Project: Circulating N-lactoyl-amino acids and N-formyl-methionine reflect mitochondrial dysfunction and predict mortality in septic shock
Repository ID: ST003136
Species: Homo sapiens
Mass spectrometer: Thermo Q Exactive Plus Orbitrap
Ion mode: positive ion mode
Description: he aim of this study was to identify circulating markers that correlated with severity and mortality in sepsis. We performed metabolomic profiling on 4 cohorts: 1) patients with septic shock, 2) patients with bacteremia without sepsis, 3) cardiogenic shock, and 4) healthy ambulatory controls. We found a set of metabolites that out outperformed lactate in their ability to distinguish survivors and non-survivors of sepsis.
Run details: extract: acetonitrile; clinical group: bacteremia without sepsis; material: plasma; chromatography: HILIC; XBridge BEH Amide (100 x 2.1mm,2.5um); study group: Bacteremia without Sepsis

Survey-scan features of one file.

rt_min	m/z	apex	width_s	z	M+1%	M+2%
4.81	207.058	3.5e4	12	-	-	-
4.81	236.103	3.5e4	7	-	-	-
4.81	178.090	3.3e4	7	-	-	-
4.83	390.105	7.5e5	7	-	-	-
4.83	509.176	7.5e5	6	1	25	-
4.83	407.075	6.1e5	8	-	-	-
4.83	372.066	4.1e5	5	-	-	-
4.83	246.108	3.4e5	7	-	-	-
4.83	245.947	1.9e5	6	-	-	-
4.83	435.252	1.7e5	7	1	25	-
4.83	337.175	9.4e4	8	-	-	-
4.83	383.115	8.3e4	6	-	-	-
4.83	464.191	7.9e4	6	-	-	-
4.83	223.965	7.3e4	5	-	-	-
4.83	187.107	7.3e4	8	-	-	-
4.83	783.570	6.2e4	13	-	-	-
4.83	174.087	5.0e4	9	-	-	-
4.83	103.087	4.9e4	6	-	-	-
4.83	469.079	4.7e4	6	-	-	-
4.83	217.107	4.3e4	12	-	-	-
4.85	196.023	7.6e5	14	-	-	-
4.85	91.054	7.4e5	6	-	-	-
4.85	328.102	4.3e5	7	1	19	-
4.85	188.103	4.0e5	7	-	-	-
4.85	118.072	2.8e5	8	-	-	-
4.85	175.071	2.7e5	6	-	-	-
4.85	136.043	2.5e5	8	-	-	-
4.85	201.984	2.1e5	8	-	-	-
4.85	159.113	1.8e5	16	-	-	-
4.85	337.109	1.6e5	6	-	-	-
4.85	475.192	1.2e5	6	-	-	-
4.85	169.058	1.2e5	7	-	-	-
4.85	144.009	1.1e5	5	-	-	-
4.85	203.043	9.8e4	8	-	-	-
4.85	434.180	9.8e4	5	-	-	-
4.85	172.097	8.8e4	11	-	-	-
4.85	203.044	8.5e4	8	-	-	-
4.85	765.332	8.0e4	8	-	-	-
4.85	104.095	5.6e4	9	-	-	-
4.85	784.580	5.4e4	6	-	-	-
4.85	189.123	5.2e4	8	-	-	-
4.85	427.172	5.2e4	6	-	-	-
4.85	146.980	4.9e4	12	-	-	-
4.85	381.187	4.9e4	6	-	-	-
4.85	175.119	4.9e4	12	-	-	-
4.85	548.161	4.7e4	7	-	-	-
4.87	74.024	4.4e5	6	-	-	-
4.87	118.093	4.0e5	7	-	-	-
4.87	118.101	3.2e5	7	-	-	-
4.87	157.097	2.3e5	6	-	-	-
4.87	162.050	2.2e5	9	-	-	-
4.87	497.081	2.1e5	5	-	-	-
4.87	115.061	2.0e5	9	-	-	-
4.87	485.162	1.2e5	5	-	-	-
4.87	319.062	1.1e5	5	-	-	-
4.87	110.060	1.1e5	7	-	-	-
4.87	245.149	1.1e5	18	-	-	-
4.87	96.081	1.1e5	7	-	-	-
4.87	337.142	7.4e4	11	-	-	-
4.87	171.981	6.9e4	8	-	-	-
4.87	120.087	6.8e4	5	-	-	-
4.89	80.049	6.4e5	11	1	8	-
4.89	72.083	3.9e5	6	-	-	-
4.89	72.083	3.7e5	7	-	-	-
4.89	119.092	2.9e5	8	-	-	-
4.89	98.035	2.6e5	9	-	-	-
4.89	212.103	2.5e5	6	-	-	-
4.89	72.084	1.7e5	6	-	-	-
4.89	315.127	1.5e5	7	-	-	-
4.89	759.571	1.1e5	7	-	-	-
4.89	150.000	1.0e5	7	-	-	-
4.89	181.046	8.3e4	11	-	-	-
4.89	315.105	7.3e4	6	-	-	-
4.89	198.021	6.5e4	8	-	-	-
4.89	120.102	6.5e4	7	-	-	-
4.89	134.081	6.4e4	8	-	-	-
4.89	806.566	5.9e4	13	-	-	-
4.89	234.027	5.8e4	6	-	-	-
4.89	145.061	4.5e4	9	-	-	-
4.89	94.065	4.2e4	7	-	-	-
4.89	224.095	3.8e4	11	-	-	-
4.91	262.165	8.9e5	6	1	14	-
4.91	398.033	7.8e5	6	-	-	-
4.91	523.047	6.8e5	5	-	-	-
4.91	104.082	3.0e5	7	-	-	-
4.91	108.011	3.0e5	7	-	-	-
4.91	773.076	2.8e5	5	-	-	-
4.91	273.018	2.7e5	7	-	-	-
4.91	493.130	2.5e5	5	-	-	-
4.91	545.029	2.4e5	6	-	-	-
4.91	196.071	2.3e5	5	-	-	-
4.91	160.097	2.2e5	7	-	-	-
4.91	158.081	1.9e5	7	-	-	-
4.91	795.058	1.7e5	5	-	-	-
4.91	525.043	1.4e5	5	-	-	-
4.91	670.043	1.4e5	5	-	-	-
4.91	99.066	1.4e5	8	-	-	-
4.91	817.039	1.2e5	5	-	-	-
4.91	188.128	1.1e5	7	-	-	-
4.91	400.028	1.0e5	5	-	-	-
4.91	692.025	7.4e4	5	-	-	-
4.91	839.021	7.3e4	5	-	-	-
4.91	127.019	7.0e4	8	-	-	-
4.91	89.071	5.8e4	41	-	-	-
4.91	218.053	5.5e4	5	-	-	-
4.91	155.081	5.1e4	5	-	-	-
4.91	305.063	4.8e4	5	-	-	-
4.91	188.092	4.0e4	9	-	-	-
4.91	408.179	3.7e4	9	-	-	-
4.91	159.064	3.7e4	8	-	-	-
4.93	85.028	5.9e5	5	-	-	-
4.93	420.014	4.8e5	7	-	-	-
4.93	145.133	3.5e5	6	-	-	-
4.93	251.036	2.7e5	6	-	-	-
4.93	381.105	2.5e5	8	-	-	-
4.93	441.996	2.1e5	7	-	-	-
4.93	475.063	2.0e5	7	-	-	-
4.93	167.048	2.0e5	7	-	-	-
4.93	295.000	1.9e5	7	-	-	-
4.93	259.086	1.7e5	8	-	-	-
4.93	218.092	1.6e5	8	-	-	-
4.93	567.011	1.4e5	5	-	-	-
4.93	397.079	1.3e5	6	-	-	-
4.93	127.021	1.2e5	6	-	-	-
4.93	163.978	1.1e5	7	-	-	-
4.93	143.048	8.7e4	5	-	-	-
4.93	283.082	6.3e4	5	-	-	-
4.93	810.598	4.9e4	8	-	-	-
4.95	171.076	6.9e5	11	-	-	-
4.95	145.049	3.8e5	4	-	-	-
4.95	332.110	2.7e5	8	-	-	-
4.95	185.960	2.5e5	11	-	-	-
4.95	316.982	2.2e5	8	-	-	-
4.95	279.084	2.2e5	12	-	-	-
4.95	652.338	1.9e5	5	-	-	-
4.95	338.130	1.8e5	7	-	-	-
4.95	350.049	1.7e5	8	-	-	-
4.95	199.001	1.6e5	27	-	-	-
4.95	463.979	1.3e5	8	-	-	-
4.95	220.118	1.2e5	7	-	-	-
4.95	321.153	1.1e5	11	-	-	-
4.95	497.045	7.9e4	5	-	-	-
4.95	195.087	7.7e4	7	-	-	-
4.95	332.956	7.1e4	7	-	-	-
4.95	132.065	6.2e4	14	-	-	-
4.95	122.096	4.5e4	13	-	-	-
4.95	88.058	3.7e4	14	-	-	-
4.95	82.052	3.4e4	15	-	-	-
4.97	205.120	8.1e5	7	-	-	-
4.97	105.074	6.6e5	7	1	9	-
4.97	70.065	4.6e5	7	-	-	-
4.97	167.031	2.7e5	6	-	-	-
4.97	104.992	2.4e5	7	-	-	-
4.97	633.164	2.0e5	4	-	-	-
4.97	174.112	2.0e5	12	-	-	-
4.97	655.145	1.8e5	4	-	-	-
4.97	265.150	1.7e5	7	-	-	-
4.97	408.007	9.5e4	5	-	-	-
4.97	180.102	8.9e4	5	-	-	-
4.97	117.066	7.3e4	15	-	-	-
4.97	113.071	6.2e4	19	-	-	-
4.97	126.091	3.8e4	5	-	-	-
4.99	608.312	8.4e5	6	1	35	-
4.99	84.081	6.0e5	4	1	14	-
4.99	410.257	5.3e5	5	-	-	-
4.99	208.139	2.5e5	8	-	-	-
4.99	677.127	1.8e5	7	-	-	-
4.99	321.201	1.4e5	5	-	-	-
4.99	408.074	1.4e5	13	-	-	-
5.00	160.034	6.2e5	5	-	-	-
5.00	246.094	6.0e5	7	-	-	-
5.00	206.135	4.0e5	8	-	-	-
5.00	252.115	3.8e5	7	-	-	-
5.00	146.081	3.0e5	9	-	-	-
5.00	184.058	2.7e5	7	-	-	-
5.00	699.109	1.5e5	6	-	-	-
5.00	625.227	1.3e5	6	-	-	-
5.00	251.136	1.0e5	5	-	-	-
5.00	220.030	9.1e4	18	-	-	-
5.00	613.267	9.0e4	6	-	-	-
5.00	181.028	5.8e4	11	-	-	-
5.00	205.086	5.6e4	15	-	-	-
5.02	138.052	8.3e5	5	-	-	-
5.02	564.285	4.4e5	6	1	22	-
5.02	413.095	2.2e5	10	-	-	-
5.02	95.060	1.9e5	14	-	-	-
5.02	197.090	1.9e5	6	-	-	-
5.02	230.152	1.7e5	7	-	-	-
5.02	106.065	1.5e5	6	-	-	-
5.02	568.087	1.3e5	5	-	-	-
5.02	228.010	1.0e5	8	-	-	-
5.02	477.212	7.1e4	33	-	-	-
5.04	134.091	8.2e5	6	-	-	-
5.04	233.063	7.4e5	6	-	-	-
5.04	255.095	6.1e5	5	-	-	-
5.04	204.030	5.7e5	7	-	-	-
5.04	211.069	5.3e5	5	-	-	-
5.04	224.113	4.9e5	9	-	-	-
5.04	162.112	4.6e5	5	-	-	-
5.04	131.081	4.1e5	6	-	-	-
5.04	546.105	3.9e5	8	1	37	-
5.04	195.074	3.9e5	5	-	-	-
5.04	433.236	3.1e5	7	1	34	-
5.04	230.133	2.8e5	7	-	-	-
5.04	574.094	2.7e5	5	-	-	-
5.04	231.134	2.2e5	5	-	-	-
5.04	430.161	1.8e5	9	-	-	-
5.04	529.293	1.7e5	12	1	27	-
5.04	486.141	1.3e5	9	-	-	-
5.04	780.550	1.2e5	11	-	-	-
5.04	350.117	1.1e5	8	-	-	-
5.04	286.119	1.1e5	6	-	-	-
5.04	330.098	9.5e4	23	-	-	-
5.04	221.024	9.1e4	22	-	-	-
5.04	104.109	7.5e4	7	-	-	-
5.04	195.121	6.5e4	35	-	-	-
5.06	199.069	6.9e5	6	-	-	-
5.06	403.141	4.2e5	15	-	-	-
5.06	157.097	3.3e5	10	-	-	-
5.06	158.092	3.0e5	5	-	-	-
5.06	359.124	2.9e5	20	-	-	-
5.06	396.126	2.6e5	18	-	-	-
5.06	115.050	2.2e5	9	-	-	-
5.06	219.047	2.1e5	6	-	-	-
5.06	225.067	1.6e5	6	-	-	-
5.06	359.135	1.3e5	8	-	-	-
5.06	160.042	1.3e5	14	-	-	-
5.06	402.145	1.1e5	15	-	-	-
5.06	233.113	1.1e5	7	-	-	-
5.06	99.066	1.0e5	10	-	-	-
5.06	318.181	9.4e4	12	-	-	-
5.06	386.124	7.5e4	20	-	-	-
5.06	146.060	7.2e4	20	-	-	-
5.06	100.039	6.8e4	41	-	-	-
5.06	334.137	6.6e4	5	-	-	-
5.06	318.059	6.4e4	20	-	-	-
5.06	279.159	4.8e4	27	-	-	-
5.08	145.097	7.7e5	7	-	-	-
5.08	176.128	6.9e5	6	-	-	-
5.08	383.115	6.4e5	14	1	11	-
5.08	211.077	5.6e5	14	-	-	-
5.08	174.124	3.8e5	7	-	-	-
5.08	245.149	3.4e5	19	1	15	-
5.08	395.156	3.2e5	14	-	-	-
5.08	520.259	2.6e5	5	-	-	-
5.08	418.131	2.3e5	8	-	-	-
5.08	178.053	2.2e5	6	-	-	-
5.08	98.060	2.2e5	9	-	-	-
5.08	242.113	1.8e5	6	-	-	-
5.08	187.071	1.6e5	6	-	-	-
5.08	288.084	1.4e5	9	-	-	-
5.08	501.198	1.4e5	12	-	-	-
5.08	98.035	1.3e5	8	-	-	-
5.08	128.107	1.3e5	36	-	-	-
5.08	293.086	1.2e5	10	-	-	-
5.08	541.083	1.2e5	12	-	-	-
5.08	141.041	9.6e4	15	-	-	-
5.08	166.081	9.5e4	9	-	-	-
5.08	388.132	9.3e4	9	-	-	-
5.08	71.062	8.6e4	7	-	-	-
5.08	361.019	6.7e4	12	-	-	-
5.08	236.103	6.4e4	12	-	-	-
5.08	254.138	6.2e4	6	-	-	-
5.08	187.079	5.4e4	10	-	-	-
5.08	228.105	4.8e4	7	-	-	-
5.10	648.335	5.7e5	7	1	29	-
5.10	227.083	2.6e5	14	-	-	-
5.10	408.095	2.4e5	5	-	-	-
5.10	643.379	2.0e5	5	-	-	-
5.10	102.055	1.8e5	21	-	-	-
5.10	139.050	1.5e5	6	-	-	-
5.10	177.087	1.3e5	7	-	-	-
5.10	519.101	1.2e5	9	-	-	-
5.10	116.082	1.1e5	10	-	-	-
5.10	170.078	1.1e5	10	-	-	-
5.10	218.092	9.5e4	12	-	-	-
5.10	136.043	8.4e4	5	-	-	-
5.10	303.191	6.6e4	7	-	-	-
5.10	254.065	5.9e4	7	-	-	-
5.12	203.043	5.0e5	14	-	-	-
5.12	203.061	4.2e5	12	-	-	-
5.12	221.063	3.9e5	15	-	-	-
5.12	509.162	3.2e5	3	-	-	-
5.12	161.128	2.8e5	20	-	-	-
5.12	86.060	2.7e5	31	-	-	-
5.12	626.353	2.4e5	6	1	30	-
5.12	504.207	2.0e5	7	-	-	-
5.12	212.040	2.0e5	7	-	-	-
5.12	240.095	1.9e5	6	-	-	-
5.12	111.092	1.8e5	6	-	-	-
5.12	178.086	1.8e5	7	-	-	-
5.12	96.044	1.5e5	23	-	-	-
5.12	168.077	1.2e5	6	-	-	-
5.12	293.029	1.1e5	6	-	-	-
5.12	396.149	1.1e5	7	-	-	-
5.12	243.095	1.1e5	5	-	-	-
5.12	287.021	1.0e5	5	-	-	-
5.12	220.117	1.0e5	5	-	-	-
5.12	110.084	9.2e4	5	-	-	-
5.12	209.091	8.6e4	9	-	-	-
5.12	96.922	7.8e4	11	-	-	-
5.12	122.060	7.0e4	17	-	-	-
5.14	143.081	8.6e5	9	-	-	-
5.14	165.054	8.5e5	13	1	10	-
5.14	198.087	6.9e5	7	-	-	-
5.14	117.068	6.0e5	7	-	-	-
5.14	80.948	5.8e5	12	-	-	-
5.14	150.077	3.4e5	7	-	-	-
5.14	201.098	2.8e5	7	-	-	-
5.14	241.129	2.7e5	7	-	-	-
5.14	174.087	2.7e5	20	-	-	-
5.14	126.055	2.0e5	6	-	-	-
5.14	114.055	2.0e5	20	-	-	-
5.14	126.066	2.0e5	14	-	-	-
5.14	331.128	1.9e5	6	-	-	-
5.14	186.076	1.6e5	7	-	-	-
5.14	119.049	1.5e5	12	-	-	-
5.14	221.113	1.5e5	6	-	-	-
5.14	217.093	1.5e5	7	-	-	-
5.14	155.042	1.1e5	7	-	-	-
5.14	87.044	9.6e4	6	-	-	-
5.14	529.142	8.8e4	9	-	-	-
5.14	232.052	8.4e4	6	-	-	-
5.14	196.082	8.3e4	9	-	-	-
5.14	155.081	7.5e4	6	-	-	-
5.14	772.208	6.9e4	5	-	-	-
5.14	218.113	6.3e4	5	-	-	-
5.14	265.031	5.6e4	5	-	-	-
5.14	88.058	4.6e4	17	-	-	-
5.16	225.046	5.6e5	15	-	-	-
5.16	204.087	5.3e5	6	-	-	-
5.16	163.060	4.6e5	8	-	-	-
5.16	127.039	4.6e5	8	-	-	-
5.16	115.050	3.9e5	9	-	-	-
5.16	203.062	3.9e5	9	-	-	-
5.16	123.044	3.7e5	12	-	-	-
5.16	334.093	3.2e5	9	-	-	-
5.16	119.016	3.2e5	8	-	-	-
5.16	177.033	2.8e5	6	-	-	-
5.16	340.113	2.2e5	9	-	-	-
5.16	205.097	2.2e5	15	-	-	-
5.16	84.044	2.2e5	33	-	-	-
5.16	133.061	2.2e5	6	-	-	-
5.16	82.945	2.2e5	12	-	-	-
5.16	203.114	1.7e5	8	-	-	-
5.16	104.053	1.5e5	8	-	-	-
5.16	109.029	1.5e5	9	-	-	-
5.16	203.066	1.3e5	11	-	-	-
5.16	392.166	1.2e5	9	-	-	-
5.16	99.044	1.0e5	9	-	-	-
5.16	103.050	1.0e5	23	-	-	-
5.16	398.125	8.8e4	16	-	-	-
5.16	283.116	8.5e4	5	-	-	-
5.16	95.049	7.7e4	13	-	-	-
5.16	210.078	7.7e4	13	-	-	-
5.16	203.037	7.0e4	13	-	-	-
5.16	118.090	6.4e4	11	-	-	-
5.16	806.568	6.2e4	14	-	-	-
5.16	175.071	6.1e4	7	-	-	-
5.16	591.313	5.9e4	6	-	-	-
5.16	201.087	5.5e4	5	-	-	-
5.16	784.581	5.2e4	13	-	-	-
5.18	166.086	8.9e5	14	1	10	-
5.18	150.058	8.3e5	10	1	9	-
5.18	80.049	7.2e5	18	-	-	-
5.18	161.092	7.1e5	6	-	-	-
5.18	162.076	6.9e5	15	-	-	-
5.18	145.049	6.6e5	10	-	-	-
5.18	89.042	6.5e5	9	-	-	-
5.18	317.056	5.0e5	20	-	-	-
5.18	120.081	5.0e5	13	-	-	-
5.18	151.070	4.6e5	8	-	-	-
5.18	168.096	4.2e5	13	-	-	-
5.18	194.117	3.9e5	40	-	-	-
5.18	97.028	3.6e5	9	-	-	-
5.18	144.065	2.9e5	16	-	-	-
5.18	130.050	2.8e5	19	-	-	-
5.18	102.045	2.7e5	8	-	-	-
5.18	133.032	2.6e5	10	-	-	-
5.18	799.220	2.4e5	5	-	-	-
5.18	209.083	2.3e5	11	-	-	-
5.18	133.059	2.1e5	8	-	-	-
5.18	246.145	2.1e5	6	-	-	-
5.18	239.106	1.9e5	11	-	-	-
5.18	169.080	1.6e5	8	-	-	-
5.18	317.127	1.5e5	5	-	-	-
5.18	150.086	1.4e5	9	-	-	-
5.18	479.202	1.4e5	11	-	-	-
5.18	203.102	1.1e5	13	-	-	-
5.18	337.142	1.1e5	17	-	-	-
5.18	178.071	1.0e5	9	-	-	-
5.18	294.100	1.0e5	5	-	-	-
5.18	365.105	9.3e4	10	-	-	-
5.18	185.103	9.3e4	11	-	-	-
5.18	195.088	8.5e4	15	-	-	-
5.18	184.092	7.2e4	10	-	-	-
5.18	203.149	7.0e4	9	-	-	-
5.18	386.146	6.6e4	9	-	-	-
5.18	87.100	6.2e4	14	-	-	-
5.18	203.068	6.2e4	5	-	-	-
